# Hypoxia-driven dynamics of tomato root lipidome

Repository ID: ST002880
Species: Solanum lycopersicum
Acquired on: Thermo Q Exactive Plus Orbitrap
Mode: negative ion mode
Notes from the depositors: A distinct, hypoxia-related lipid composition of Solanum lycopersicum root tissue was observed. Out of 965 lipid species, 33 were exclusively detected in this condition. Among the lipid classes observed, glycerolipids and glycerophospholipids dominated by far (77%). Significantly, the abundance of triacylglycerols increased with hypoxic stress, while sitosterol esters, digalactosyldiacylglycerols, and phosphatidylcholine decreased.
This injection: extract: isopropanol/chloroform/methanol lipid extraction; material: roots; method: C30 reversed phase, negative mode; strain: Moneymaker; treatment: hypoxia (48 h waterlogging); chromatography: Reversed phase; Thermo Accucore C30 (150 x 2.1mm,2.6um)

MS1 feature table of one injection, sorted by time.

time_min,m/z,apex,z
17.89,112.9798,1.6e5,-
17.89,112.9444,1.4e5,-
17.89,796.5859,8.2e4,1
17.89,102.9304,6.6e4,-
17.89,158.9687,6.2e4,-
17.89,910.6230,5.9e4,1
17.90,112.9801,1.7e5,-
17.90,113.0226,1.6e5,-
17.92,956.6127,7.9e4,-
17.92,158.9678,6.6e4,-
17.93,113.9874,5.6e5,-
17.96,117.9176,1.9e5,-
17.98,158.9895,1.0e5,-
18.01,113.0234,1.5e5,-
18.03,112.9805,1.9e5,-
18.03,157.0494,6.9e4,-
18.07,783.5634,5.9e4,1
18.08,736.5706,1.2e5,1
18.08,668.5833,1.0e5,1
18.09,782.5602,8.5e4,-
18.10,162.0185,7.5e4,-
18.11,117.9349,5.5e5,-
18.11,160.9899,5.9e4,-
18.13,222.8776,3.8e5,-
18.13,112.9455,1.2e5,-
18.17,221.8782,1.7e5,-
18.17,201.8582,5.9e4,-
18.18,160.9172,2.1e5,-
18.20,219.8780,2.6e5,-
18.20,114.9326,2.5e5,-
18.20,112.9445,1.1e5,-
18.21,214.9085,6.9e4,-
18.22,872.6368,6.5e4,1
18.23,118.9227,3.7e5,-
18.23,146.9206,1.9e5,-
18.23,101.9399,6.0e4,-
18.24,149.9356,3.2e5,-
18.24,874.6623,2.3e5,1
18.24,130.9276,1.7e5,-
18.24,113.0231,1.6e5,-
18.24,112.9803,1.6e5,-
18.24,134.9204,9.1e4,-
18.24,158.9675,6.6e4,-
18.25,156.9798,4.6e5,-
18.25,113.9248,4.2e5,-
18.25,142.9277,3.7e5,-
18.25,117.9176,2.6e5,-
18.25,854.5910,2.0e5,-
18.30,112.9802,1.8e5,-
18.30,158.9895,1.1e5,-
18.30,855.5942,9.4e4,-
18.31,113.9248,3.7e5,-
18.32,885.6418,1.4e5,1
18.33,113.9874,5.5e5,-
18.35,117.9350,5.4e5,-
18.35,812.5712,4.2e5,1
18.35,699.5972,3.1e5,1
18.35,112.9454,1.2e5,-
18.36,884.6383,2.3e5,-
18.37,113.0227,1.5e5,-
18.37,529.4623,1.0e5,-
18.37,652.5865,6.9e4,1
18.41,112.9444,1.3e5,-
18.41,158.9895,9.4e4,-
18.44,138.0183,1.4e5,-
18.44,160.9343,7.5e4,-
18.44,156.9799,4.9e5,-
18.44,142.9277,3.3e5,-
18.44,149.9356,3.1e5,-
18.44,145.0494,2.4e5,-
18.44,112.9806,1.5e5,-
18.44,145.0858,7.0e4,-
18.45,117.9350,5.5e5,-
18.45,146.9222,8.4e4,-
18.45,158.9811,6.7e4,-
18.47,113.0231,1.6e5,-
18.51,113.9248,3.1e5,-
18.51,112.9801,1.7e5,-
18.52,127.0386,5.8e4,-
18.53,113.0243,9.0e4,-
18.54,844.5975,1.5e5,-
18.54,112.9455,1.3e5,-
18.54,188.8869,7.8e4,-
18.55,149.9356,3.1e5,-
18.55,158.9896,1.1e5,-
18.55,160.8915,8.1e4,-
18.58,112.9446,1.5e5,-
18.60,872.6381,3.3e5,1
18.60,856.6513,8.0e4,-
18.61,113.9248,3.2e5,-
18.61,112.9801,1.8e5,-
18.61,851.6036,6.9e4,1
18.61,158.9677,5.9e4,-
18.65,113.0234,1.6e5,-
18.66,158.9677,6.7e4,-
18.68,117.9349,5.8e5,-
18.72,201.8582,5.9e4,-
18.76,156.9799,5.0e5,-
18.76,142.9277,3.2e5,-
18.76,149.9356,3.1e5,-
